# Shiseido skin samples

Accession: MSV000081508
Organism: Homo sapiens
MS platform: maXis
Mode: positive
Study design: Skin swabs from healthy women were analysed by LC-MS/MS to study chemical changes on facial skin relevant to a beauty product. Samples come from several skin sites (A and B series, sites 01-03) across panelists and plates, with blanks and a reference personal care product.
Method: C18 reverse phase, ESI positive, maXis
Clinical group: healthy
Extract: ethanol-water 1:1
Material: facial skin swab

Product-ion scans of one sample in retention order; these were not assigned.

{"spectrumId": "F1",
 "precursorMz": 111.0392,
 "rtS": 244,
 "peakList": [[79.019,49],[91.024,100],[93.044,55],[96.011,75],[108.016,10]]}

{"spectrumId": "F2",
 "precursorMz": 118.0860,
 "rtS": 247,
 "peakList": [[100.999,18],[101.033,17],[118.088,100]]}

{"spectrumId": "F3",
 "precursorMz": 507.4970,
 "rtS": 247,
 "peakList": [[103.079,20],[133.081,25],[187.099,15],[192.129,21],[227.929,18],[231.935,24],[235.088,18],[265.169,20],[295.118,16],[304.871,18],[338.117,14],[346.327,15],[394.861,18],[395.487,18],[396.882,15],[399.344,19],[409.934,15],[421.811,20],[430.953,14],[435.785,15],[454.005,20],[454.811,26],[455.147,16],[473.825,17],[481.876,17],[482.876,14],[487.817,28],[488.045,16],[498.500,54],[498.996,32],[500.229,20],[503.493,19],[503.769,16],[504.662,15],[504.735,22],[507.491,100]]}

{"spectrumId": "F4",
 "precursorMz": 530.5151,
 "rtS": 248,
 "peakList": [[87.042,15],[89.059,59],[117.058,24],[133.083,100],[139.079,17],[151.031,21],[177.112,41],[213.151,18],[251.102,14],[258.051,19],[277.032,16],[283.179,22],[283.961,19],[304.154,21],[307.167,16],[367.060,16],[372.228,14],[391.191,26],[404.990,32],[453.956,17],[463.825,17],[482.267,16],[482.980,14],[488.798,17],[490.903,20],[498.494,16],[507.497,20],[507.999,22],[508.074,16],[510.010,20],[513.385,16],[516.496,14],[519.005,23],[520.502,15],[525.290,18],[527.770,23]]}

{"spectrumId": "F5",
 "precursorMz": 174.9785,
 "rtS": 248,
 "peakList": [[151.050,18],[156.979,34],[164.529,2],[174.978,100]]}

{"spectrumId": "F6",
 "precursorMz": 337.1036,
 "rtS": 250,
 "peakList": [[145.097,13],[277.023,13],[277.169,9],[296.927,16],[308.141,2],[308.913,11],[309.068,18],[311.914,2],[335.159,11],[335.217,18],[337.102,100]]}

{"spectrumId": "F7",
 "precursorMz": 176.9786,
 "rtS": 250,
 "peakList": [[139.960,17],[140.958,24],[158.966,25],[159.968,31],[167.997,16],[173.837,7],[176.979,100]]}

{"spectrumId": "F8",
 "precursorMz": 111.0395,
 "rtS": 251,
 "peakList": [[79.018,54],[87.003,32],[88.023,100],[90.905,5],[96.005,33],[100.036,36]]}

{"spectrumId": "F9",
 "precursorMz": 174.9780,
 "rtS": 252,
 "peakList": [[105.035,36],[136.947,52],[138.962,87],[138.998,55],[143.981,100],[156.961,54]]}

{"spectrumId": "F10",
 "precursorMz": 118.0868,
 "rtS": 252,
 "peakList": [[106.503,11],[118.086,100]]}

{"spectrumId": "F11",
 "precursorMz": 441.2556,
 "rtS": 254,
 "peakList": [[89.066,17],[133.082,3],[153.085,16],[169.199,6],[175.082,22],[175.141,5],[217.112,10],[228.045,8],[296.106,5],[304.183,9],[326.269,10],[341.217,10],[342.106,12],[345.323,14],[346.956,14],[355.219,12],[368.878,9],[375.265,10],[389.001,21],[393.314,14],[409.167,13],[409.963,21],[413.156,6],[439.232,18],[439.274,19],[441.256,100]]}

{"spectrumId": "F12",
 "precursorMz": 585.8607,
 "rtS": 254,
 "peakList": [[103.077,68],[133.087,100],[177.113,26],[221.182,35],[233.069,20],[276.765,48],[311.276,23],[327.194,19],[333.063,33],[333.136,21],[371.221,25],[372.880,34],[374.904,20],[375.194,21],[379.161,29],[380.847,40],[385.235,22],[388.888,21],[405.337,19],[408.783,21],[412.325,29],[415.246,21],[417.400,27],[443.875,29],[444.847,28],[446.862,23],[495.140,18],[503.304,30],[543.339,19],[547.082,18],[552.721,31],[562.561,18],[568.798,29],[568.925,19],[570.764,19],[583.383,45]]}

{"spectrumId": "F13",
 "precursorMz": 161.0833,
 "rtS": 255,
 "peakList": [[84.960,80],[131.051,84],[133.099,100],[138.021,66],[143.993,56]]}

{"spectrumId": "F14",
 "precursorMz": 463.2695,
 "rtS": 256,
 "peakList": [[103.074,25],[133.974,16],[179.120,18],[241.198,13],[261.107,15],[262.196,14],[265.180,17],[272.875,15],[273.325,10],[285.113,15],[285.167,15],[314.893,15],[331.169,12],[347.182,14],[350.871,15],[359.871,26],[360.220,12],[363.799,15],[368.883,12],[374.821,11],[389.205,10],[397.842,12],[410.845,19],[428.846,26],[443.138,13],[444.259,20],[444.913,15],[446.872,24],[447.823,11],[448.790,11],[452.500,16],[460.727,14],[460.782,19],[463.267,100]]}

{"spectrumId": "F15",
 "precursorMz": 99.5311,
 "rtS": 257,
 "peakList": [[82.016,23],[90.527,100]]}

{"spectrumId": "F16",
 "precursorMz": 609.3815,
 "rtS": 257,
 "peakList": [[106.047,10],[117.091,14],[128.914,5],[131.068,13],[131.171,8],[133.086,16],[133.154,9],[175.094,7],[215.124,6],[261.113,8],[263.166,5],[307.148,7],[402.152,10],[428.375,5],[445.655,7],[450.312,10],[474.104,14],[476.973,9],[480.796,12],[490.518,8],[492.881,9],[496.761,8],[498.302,6],[506.861,7],[519.823,11],[542.252,7],[546.902,8],[552.150,4],[552.991,6],[567.017,8],[580.531,9],[584.804,8],[589.059,7],[595.997,12],[607.500,4],[609.378,100]]}

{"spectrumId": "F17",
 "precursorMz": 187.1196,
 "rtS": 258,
 "peakList": [[95.082,10],[187.121,100]]}

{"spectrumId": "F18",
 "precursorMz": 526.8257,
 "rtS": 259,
 "peakList": [[89.061,39],[103.076,95],[117.091,28],[133.087,49],[147.102,100],[158.091,39],[165.111,59],[210.112,42],[224.151,32],[240.162,30],[240.951,49],[245.874,43],[263.084,42],[265.164,29],[266.178,33],[267.065,31],[275.152,27],[279.941,40],[285.328,45],[292.900,38],[303.825,45],[309.200,32],[323.807,39],[359.199,38],[402.879,37],[435.844,32],[462.128,41],[462.798,34],[479.793,38],[504.298,30],[506.847,32],[507.385,29],[509.985,30],[510.012,41],[524.374,37],[526.831,100]]}

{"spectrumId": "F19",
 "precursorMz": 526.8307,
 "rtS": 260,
 "peakList": [[87.043,29],[109.065,43],[117.088,40],[133.086,100],[138.061,31],[147.107,34],[209.127,26],[211.124,29],[237.157,38],[288.681,35],[291.920,28],[309.195,29],[335.940,32],[347.166,35],[370.349,26],[372.965,27],[393.860,31],[404.242,34],[432.980,28],[435.260,36],[436.802,31],[443.155,34],[486.704,36],[493.241,31],[502.008,37],[507.805,27],[516.488,30],[525.313,31],[526.828,96]]}

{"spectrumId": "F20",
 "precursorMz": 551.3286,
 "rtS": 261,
 "peakList": [[117.093,27],[133.088,72],[147.099,32],[148.106,32],[151.043,27],[177.115,23],[221.032,20],[239.144,26],[281.175,21],[294.198,14],[307.015,27],[319.088,15],[329.876,24],[339.960,14],[380.053,22],[390.262,20],[401.086,21],[414.266,19],[437.246,40],[449.912,17],[472.078,17],[473.321,18],[484.980,17],[486.823,21],[501.688,22],[507.290,18],[511.134,15],[526.830,18],[533.315,17],[540.408,14],[548.308,56],[548.836,55],[548.989,19],[549.323,34],[551.322,100]]}

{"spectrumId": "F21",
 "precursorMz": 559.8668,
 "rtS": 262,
 "peakList": [[89.062,45],[103.077,55],[133.088,28],[144.077,28],[147.102,100],[156.101,34],[173.092,39],[177.112,58],[178.115,27],[209.130,29],[225.106,39],[235.077,28],[255.087,29],[265.165,32],[276.150,23],[293.196,20],[295.330,25],[302.874,20],[319.227,26],[320.115,20],[331.397,35],[337.898,33],[347.170,23],[350.790,20],[396.135,31],[405.211,24],[420.847,21],[454.836,21],[467.321,27],[495.449,21],[500.987,28],[514.783,22],[542.799,19],[544.786,25],[553.530,25],[558.326,62]]}

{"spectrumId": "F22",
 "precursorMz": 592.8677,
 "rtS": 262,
 "peakList": [[89.064,24],[103.076,51],[133.089,40],[134.089,20],[144.082,28],[147.101,100],[159.098,23],[166.098,25],[177.110,22],[191.131,38],[210.122,30],[217.122,35],[220.270,20],[221.137,23],[224.003,20],[239.186,35],[247.093,28],[275.164,28],[278.852,21],[281.116,24],[283.192,22],[371.653,23],[398.873,23],[399.255,22],[518.983,18],[535.331,19],[539.313,34],[563.231,21],[573.784,20],[591.329,26],[592.876,57]]}

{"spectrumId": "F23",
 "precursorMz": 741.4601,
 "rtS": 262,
 "peakList": [[165.069,3],[169.083,5],[187.148,5],[218.096,6],[257.026,1],[258.876,3],[259.142,2],[259.156,4],[262.061,1],[277.082,4],[296.058,2],[405.099,3],[446.858,4],[500.100,4],[517.273,4],[544.960,5],[552.993,3],[554.315,2],[594.760,2],[598.141,2],[602.955,5],[632.756,3],[650.742,2],[674.810,5],[679.223,2],[703.365,3],[717.990,1],[719.055,1],[720.374,1],[723.387,2],[725.043,4],[725.340,1],[725.695,1],[737.871,1],[738.513,2],[741.460,100]]}

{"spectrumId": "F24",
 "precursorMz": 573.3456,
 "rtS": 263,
 "peakList": [[89.063,60],[103.077,96],[117.094,100],[131.079,49],[133.084,62],[133.969,49],[143.066,58],[147.103,62],[173.121,51],[177.107,78],[203.118,46],[221.146,47],[233.083,40],[233.184,52],[291.863,60],[295.689,50],[315.346,45],[319.918,62],[375.178,89],[385.233,55],[397.235,45],[407.868,51],[413.803,45],[424.473,51],[454.272,43],[458.237,80],[468.729,54],[488.129,47],[496.280,42],[505.523,57],[529.783,40],[535.320,69],[544.793,61],[547.020,57],[554.030,52],[568.793,45]]}

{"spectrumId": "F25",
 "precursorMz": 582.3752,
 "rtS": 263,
 "peakList": [[103.076,100],[117.090,23],[133.085,55],[147.099,42],[173.106,15],[176.103,22],[179.124,16],[181.135,14],[192.131,13],[219.121,15],[249.109,14],[251.065,25],[254.171,25],[271.154,20],[309.174,17],[311.130,14],[367.233,13],[390.222,13],[420.833,16],[434.504,16],[442.006,14],[446.850,18],[452.243,26],[468.825,14],[470.885,15],[473.541,18],[492.242,21],[512.100,20],[554.780,18],[561.351,19],[564.294,14],[566.953,15],[572.913,16],[578.346,15],[579.353,23],[580.855,15]]}

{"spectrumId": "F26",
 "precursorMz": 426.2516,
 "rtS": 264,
 "peakList": [[103.081,49],[147.096,19],[167.129,18],[205.143,20],[249.143,14],[249.167,16],[279.136,21],[294.903,25],[307.216,15],[311.201,16],[341.423,32],[348.891,16],[351.836,14],[359.224,18],[374.242,9],[375.447,21],[377.116,20],[381.814,18],[382.119,21],[382.987,16],[387.883,13],[390.843,18],[402.885,14],[423.745,40],[426.251,100]]}

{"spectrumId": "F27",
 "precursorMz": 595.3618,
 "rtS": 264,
 "peakList": [[103.079,50],[133.084,63],[152.085,35],[216.904,50],[228.145,54],[249.050,69],[291.059,33],[297.104,51],[297.188,52],[352.260,53],[370.333,59],[381.252,22],[383.107,51],[397.258,31],[406.835,50],[410.825,56],[416.270,46],[418.862,100],[431.144,39],[437.363,53],[465.021,51],[480.190,69],[503.184,62],[533.759,40],[551.834,35],[557.774,77],[562.317,55],[569.822,54],[571.790,69],[583.156,51],[592.833,57],[593.372,60]]}

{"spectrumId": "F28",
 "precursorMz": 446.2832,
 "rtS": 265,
 "peakList": [[89.060,34],[103.075,100],[103.101,15],[124.081,16],[147.099,19],[158.089,24],[159.064,15],[161.119,44],[175.136,27],[177.113,20],[191.124,28],[199.121,13],[248.938,15],[255.050,15],[259.117,15],[262.930,14],[291.114,13],[321.122,13],[368.922,14],[385.381,14],[430.227,15],[433.259,16],[436.857,15],[437.193,20],[446.290,13]]}

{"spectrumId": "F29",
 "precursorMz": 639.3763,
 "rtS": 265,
 "peakList": [[89.062,87],[103.077,52],[104.079,22],[117.087,35],[137.097,24],[147.100,67],[153.103,39],[177.109,32],[205.144,19],[209.144,19],[220.068,20],[249.154,22],[253.166,19],[283.195,24],[289.169,19],[295.140,17],[301.907,17],[312.211,19],[332.189,24],[351.208,17],[400.172,28],[415.251,25],[421.870,28],[451.040,17],[460.455,24],[477.452,22],[497.797,47],[518.305,32],[534.792,21],[585.519,17],[600.241,20],[601.738,20],[628.335,23],[636.889,30],[637.397,34],[639.372,100]]}

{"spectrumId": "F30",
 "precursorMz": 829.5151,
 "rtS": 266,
 "peakList": [[112.034,6],[248.940,4],[306.898,2],[307.198,6],[323.938,5],[372.252,5],[375.184,4],[423.115,2],[424.521,6],[435.206,2],[471.768,6],[550.229,8],[581.220,4],[600.977,5],[601.007,3],[621.936,5],[624.773,5],[625.218,9],[629.161,5],[629.315,5],[644.648,3],[687.693,8],[694.935,2],[724.741,6],[726.904,6],[737.744,5],[753.789,4],[760.349,4],[767.343,8],[768.889,6],[808.429,4],[815.466,3],[819.859,4],[825.961,5],[826.563,3],[829.520,100]]}
